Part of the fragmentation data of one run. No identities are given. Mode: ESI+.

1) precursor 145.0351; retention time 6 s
145.0358:2 122.0190:100 121.9660:16 104.0090:3 102.9701:3 102.0370:1 97.0079:9 84.9597:18 78.9970:2

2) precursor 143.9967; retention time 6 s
136.9597:1 123.9630:2 122.0191:44 121.9659:6 120.9802:3 120.0235:36 119.9508:2 102.9699:19 102.9481:2 102.0130:2 97.0076:8 84.9597:100 84.9374:2 83.9298:3 78.9971:1 65.0083:1 56.9652:1

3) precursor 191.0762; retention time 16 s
191.0764:100 174.9974:12 174.0136:19 173.0297:12 148.9644:2 147.0029:4 146.0182:1 144.1140:1 133.0645:3 131.0074:1 130.0861:1 126.0913:1 122.9245:6 118.9067:1 84.0804:1 74.0603:1 72.0809:1 62.9821:22

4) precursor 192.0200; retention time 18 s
192.0239:100 174.9976:61 174.0135:84 173.0291:9 148.0862:2 147.0030:18 133.0641:3 133.0164:2 128.0707:2 84.9597:5 67.0894:2 62.9820:95 52.9301:2

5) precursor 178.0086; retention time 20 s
178.0084:39 163.0456:16 161.0116:27 160.9820:30 159.9984:4 151.0275:19 148.9903:4 145.0345:23 137.0464:3 133.0168:25 132.9869:4 117.9878:4 117.0403:3 115.0067:5 102.9705:13 90.9480:4 84.9597:100 84.0812:4 70.0658:3 62.9821:67 60.0448:5 56.9652:20

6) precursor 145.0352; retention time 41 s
128.0489:2 126.9558:2 122.0191:100 121.9659:7 104.0084:2 97.0074:3 86.0965:2 84.9598:14 78.9970:2 60.0448:3

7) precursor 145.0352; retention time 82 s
126.9555:2 123.0239:1 122.0191:100 121.9659:12 104.0086:3 102.9702:2 97.0074:10 92.0725:1 84.9598:21 78.9971:2 75.8954:1 63.0202:1 62.9295:1 51.9810:1

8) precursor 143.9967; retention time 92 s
122.0191:43 121.9660:5 120.9811:6 120.0234:45 102.9703:19 102.0128:6 97.0076:13 84.9597:100 78.9971:2 70.0464:1 62.9296:1

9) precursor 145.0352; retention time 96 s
122.0191:100 121.9661:13 104.0088:2 102.9701:3 97.0076:8 88.0613:2 84.9598:24 84.8828:2 78.9973:2

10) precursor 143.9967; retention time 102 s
134.0819:2 133.9334:2 127.0696:2 125.9866:2 122.0191:53 121.9657:4 120.0234:44 102.9700:12 102.0130:2 97.0074:12 86.0967:2 84.9597:100 78.9972:2 62.9297:1

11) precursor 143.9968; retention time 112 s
122.0191:46 121.9659:5 120.9807:5 120.0235:38 102.9702:18 102.0134:3 97.0075:13 84.9597:100 78.9971:3 61.9911:1

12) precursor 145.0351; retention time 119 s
122.0191:100 121.9659:14 104.0085:3 102.9702:2 97.0075:8 84.9598:20 78.9970:2

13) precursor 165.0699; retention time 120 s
165.0696:49 142.9667:100 133.1145:6 120.0805:23 83.9255:5

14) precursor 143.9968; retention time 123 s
143.9958:2 122.0191:58 121.9661:9 120.9808:4 120.0235:46 115.0868:2 104.0086:2 103.9558:2 102.9702:17 97.0076:15 86.0965:3 84.9597:100 71.9523:2 62.9295:2 56.9654:2

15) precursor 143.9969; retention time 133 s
122.0191:61 121.9662:13 120.9811:7 120.9651:3 120.0235:62 107.9554:1 104.0088:1 102.9701:18 102.0130:3 97.0076:20 86.0966:6 84.9597:100 78.9971:4 60.9868:3 60.9582:3

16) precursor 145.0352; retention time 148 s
145.0349:2 122.0191:100 121.9661:24 104.0087:5 103.9556:1 97.0075:9 84.9596:14 78.9975:1 62.9296:5

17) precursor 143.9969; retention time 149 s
122.0191:72 121.9659:16 121.0264:2 120.9810:3 120.0234:59 104.0089:2 103.9557:2 102.9702:14 102.0131:2 97.0075:20 86.0966:3 84.9597:100 78.9971:2 60.9868:2 60.9582:2

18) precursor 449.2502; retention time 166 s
449.2524:100 431.2404:12 411.2681:8 262.9909:7 180.9947:7 118.8797:7 86.0964:11 72.0811:8 70.0653:12 51.0633:5

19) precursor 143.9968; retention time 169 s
122.0192:84 121.9661:25 121.0269:2 120.9806:3 120.0235:70 103.9554:3 102.9700:16 102.0127:3 97.0074:22 86.0964:4 84.9597:100 78.9971:7 62.9295:3 60.9870:2 56.9653:2

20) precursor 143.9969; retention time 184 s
123.9597:2 122.0191:91 121.9661:29 120.0235:71 103.9551:2 103.0540:3 102.9699:14 102.0129:10 97.0075:28 88.0226:3 86.0960:2 84.9597:100 78.9972:4 62.9652:2 62.9295:3 60.9866:2 60.9580:3 56.9652:2

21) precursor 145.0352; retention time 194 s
122.0191:100 121.9659:30 117.0697:4 115.0539:2 105.0705:1 104.0085:1 103.9553:4 102.9702:2 97.0076:10 86.0962:2 84.9595:8 78.9970:2 62.9294:7

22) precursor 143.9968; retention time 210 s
122.0190:100 121.9658:32 121.0269:2 120.0234:77 112.1306:2 103.9554:3 103.0535:2 102.9703:14 102.0130:5 100.9844:2 99.9551:2 97.0075:32 84.9597:97 83.9511:2 79.0179:2 78.9971:11 62.9295:4 60.9869:3 60.9580:8

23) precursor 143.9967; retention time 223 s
128.0623:2 122.0192:100 121.9659:45 120.9809:3 120.0235:64 116.0020:2 104.0082:2 103.9555:7 103.0549:3 102.9704:13 102.0133:4 98.0596:2 97.0076:24 88.0236:2 84.9597:75 79.0183:3 78.9972:6 62.9296:9 60.9868:2 60.9582:4 56.9655:2

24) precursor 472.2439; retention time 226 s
347.1581:30 306.6984:3 303.1699:27 282.8521:3 244.2754:3 181.1056:12 180.1017:100 124.0753:3 102.8487:3 95.0334:3 86.0967:4

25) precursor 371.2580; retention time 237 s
371.2607:78 354.2516:20 353.2484:100 335.2371:24 317.2260:8 301.1572:24 255.2114:6 229.1571:6 211.1482:17 197.1328:6 175.1122:9 163.1139:7 161.1318:6 159.1167:9 157.1008:11 147.1167:7 133.1012:6 121.1008:7 119.0858:9 105.0699:9 95.0856:28 81.0699:7

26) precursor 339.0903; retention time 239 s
314.8319:3 311.0957:6 293.0853:6 271.3159:4 271.1022:67 91.9801:3 90.9766:100 87.9771:14 69.0700:3

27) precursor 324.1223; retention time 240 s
319.1172:100 301.1067:39 249.0389:4 231.0285:14 213.0180:5 80.9233:3

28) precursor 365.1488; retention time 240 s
342.1326:27 342.0956:8 324.1226:10 320.1230:5 319.1168:100 301.1061:51 284.9942:6 272.0173:25 231.0287:10 186.1751:6 138.8343:6 138.0552:6 64.9777:25 51.8949:4

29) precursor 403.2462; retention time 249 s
403.2450:100 145.1879:8 142.8618:7 110.0175:7 56.9617:6

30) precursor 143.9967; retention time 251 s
128.0614:3 122.0191:100 121.9660:47 120.9803:2 120.0235:47 103.9557:10 103.0542:3 102.9702:12 97.0076:25 88.0232:4 86.9145:2 84.9597:82 79.0180:11 78.9975:2 75.9210:2 62.9294:12 60.9579:3 56.9653:2

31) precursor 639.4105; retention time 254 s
457.2683:3 440.2623:3 439.2588:18 415.2673:1 414.2644:10 396.2538:8 394.2742:2 390.2711:3 389.2681:19 372.2619:11 371.2578:100 354.2500:2 353.2467:20 293.1376:5 275.1272:28 257.1166:8 250.1323:16 233.1261:1 232.1217:56 214.1115:12 71.0859:3

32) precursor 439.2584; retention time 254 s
439.2593:3 414.2621:3 396.2561:3 394.2746:1 390.2718:3 389.2686:20 372.2614:12 371.2579:100 354.2528:1 353.2477:17 293.1378:7 276.1298:2 275.1273:39 257.1173:9 251.1353:1 250.1322:33 233.1249:6 232.1219:100 214.1111:19 196.1015:3 71.0858:4

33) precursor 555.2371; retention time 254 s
484.9126:2 446.0467:1 329.1054:13 312.0995:6 311.1301:3 311.0946:90 289.1131:17 287.1044:2 286.0993:41 285.1158:9 246.1068:3 243.0947:3 216.7606:1 187.0175:26 144.9961:2 127.9694:34 105.0035:100 102.9742:11 87.9770:10 62.9821:26 54.9494:1

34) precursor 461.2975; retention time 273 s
461.2975:100 249.3925:4 169.0948:15 152.9406:3 151.5323:4 89.3788:3 82.6816:3 74.8521:3 61.3286:3 56.7767:3 52.6033:3

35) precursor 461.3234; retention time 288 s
461.3254:100 161.1316:5 113.0239:5 76.9148:4 75.0264:25

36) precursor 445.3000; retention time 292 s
445.3022:100 428.2954:4 371.1743:3 337.6714:3 329.8473:3 227.9785:3 181.0945:4 176.0296:3 159.1159:4 153.0996:4 92.0528:6 75.1004:3 75.0265:41 57.8997:2

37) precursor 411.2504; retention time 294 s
411.2477:100 401.2079:8 383.2064:7 169.1015:14 143.0870:6 125.9454:6 83.9626:5 81.0701:5 72.0585:6 62.0330:5 53.9576:5

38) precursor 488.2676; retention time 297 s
465.2532:59 453.2563:11 447.2425:31 238.7969:6 191.9761:5 173.8694:5 80.9480:100

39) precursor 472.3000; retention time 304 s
472.3042:100 426.2219:8 325.7157:7 308.1511:9 225.1075:8 184.9326:6

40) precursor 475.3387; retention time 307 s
475.3387:100 455.3840:1 431.7448:1 233.0107:1 205.8056:1 195.9273:1 84.0446:1 82.9449:21 80.9482:2

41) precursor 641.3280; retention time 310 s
580.1304:3 349.1508:14 338.1555:4 337.1497:50 315.1667:15 271.3278:3 269.2723:3 225.0689:4 224.0657:100 212.0661:33 192.8018:3 77.8842:3

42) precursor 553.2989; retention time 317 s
327.1671:17 309.2461:4 203.0861:4 202.0837:100 148.0732:29 52.9834:3

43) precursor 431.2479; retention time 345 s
431.2462:100 414.2388:11 413.2366:88 395.2249:19 384.6556:6 370.8576:6 347.6907:6 68.9484:5

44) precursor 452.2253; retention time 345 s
430.2109:22 429.2079:100 412.2000:4 411.1979:78 365.2383:4 336.1459:4 335.1442:14 311.2566:6 307.1105:5 196.1069:3 157.9121:3 119.9664:3 55.8932:3

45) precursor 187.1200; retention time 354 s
187.1227:100 146.0598:3 145.1012:6 122.9642:3 88.0216:20

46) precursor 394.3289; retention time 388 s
394.3289:100 374.1990:6 354.1817:8 353.1769:37 335.1642:7 160.8743:6 56.0488:4

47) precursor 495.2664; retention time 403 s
467.2434:9 450.2429:11 449.2362:100 432.2287:10 431.2234:86 413.2126:44 411.2011:12 355.6783:7 224.2575:8 201.0862:8 179.7926:7 171.0717:7

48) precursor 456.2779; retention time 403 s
452.2762:8 451.2741:45 434.2681:13 433.2633:89 415.2542:25 80.9480:100

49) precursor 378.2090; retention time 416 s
363.3787:4 356.1957:6 355.1927:52 338.1863:15 337.1818:100 335.1656:45 333.1498:7 193.9936:4 123.0439:4 119.0450:4 90.9478:5 79.9988:3

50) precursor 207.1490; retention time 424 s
207.1485:60 184.0014:8 182.9662:4 166.0977:6 149.0598:6 148.1116:18 143.9969:23 133.9744:18 125.9860:21 116.9721:6 115.9638:53 102.9703:16 84.9597:100 67.0247:4 61.0170:4

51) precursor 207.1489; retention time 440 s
207.1489:70 184.0008:9 165.9904:5 165.1127:7 149.0598:8 148.1117:24 143.9969:24 133.9747:33 125.9863:5 122.0959:5 115.9638:100 102.9702:8 84.9597:93 78.9105:4

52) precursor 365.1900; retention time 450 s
319.1562:54 301.1443:100 299.1292:10 283.1342:7 281.1198:11 276.0092:6 252.8584:8 241.0218:7 130.9984:7 53.0493:5 53.0002:6

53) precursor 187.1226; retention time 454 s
187.1225:100 122.9642:5 88.0214:12

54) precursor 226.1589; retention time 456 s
226.1589:100 181.0260:6 157.0610:12 92.9412:6 90.9766:42 86.0654:6

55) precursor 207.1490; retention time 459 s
207.1488:77 184.0005:14 165.9911:4 149.0596:6 148.1119:13 143.9969:8 133.9745:27 125.9864:4 115.9639:100 112.8625:3 84.9597:53

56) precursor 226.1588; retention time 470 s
226.1591:100 157.0604:9 98.0473:5 90.9766:12 62.0136:4 53.9487:4 51.9983:4

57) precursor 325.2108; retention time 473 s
325.2109:100 93.8383:3 92.3927:3 85.3097:2 81.8058:2 61.7023:3 52.7199:2 52.4901:3 51.0477:2

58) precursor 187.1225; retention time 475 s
187.1226:100 171.1041:1 145.9801:1 122.9640:6 104.9548:1 88.0214:8 68.0280:1 58.9897:1

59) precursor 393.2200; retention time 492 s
347.1878:44 330.1799:7 329.1768:100 327.1625:16 322.7608:4 311.1660:28 309.1509:27 307.1349:20 305.8986:4 137.9536:4 99.0979:4

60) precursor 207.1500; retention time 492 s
207.1491:48 184.0021:8 165.9914:3 165.1139:2 162.1286:2 149.0591:2 148.1118:13 148.0876:3 143.9955:2 133.9745:27 116.9721:2 115.9639:100 108.0809:2 84.9601:7 80.9481:2 80.0244:1

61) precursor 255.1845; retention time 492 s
255.1858:100 105.0699:5 87.8862:4 79.0495:4 69.0108:4 51.9404:4

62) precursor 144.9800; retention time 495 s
144.9817:5 121.9660:100 120.9646:3 103.9555:12 62.9294:19

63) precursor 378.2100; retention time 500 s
356.1988:14 355.1920:65 338.1843:16 337.1815:100 336.1708:6 335.1661:48 167.9151:5 139.8807:4

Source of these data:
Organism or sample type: Rattus
MS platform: Q Exactive
Preparation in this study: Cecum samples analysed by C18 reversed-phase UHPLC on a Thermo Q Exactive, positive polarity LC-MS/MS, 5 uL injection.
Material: cecum
Method: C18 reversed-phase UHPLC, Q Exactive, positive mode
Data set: SEED - Rat Cecum
Tags: SEED, CMI, rat, cecum
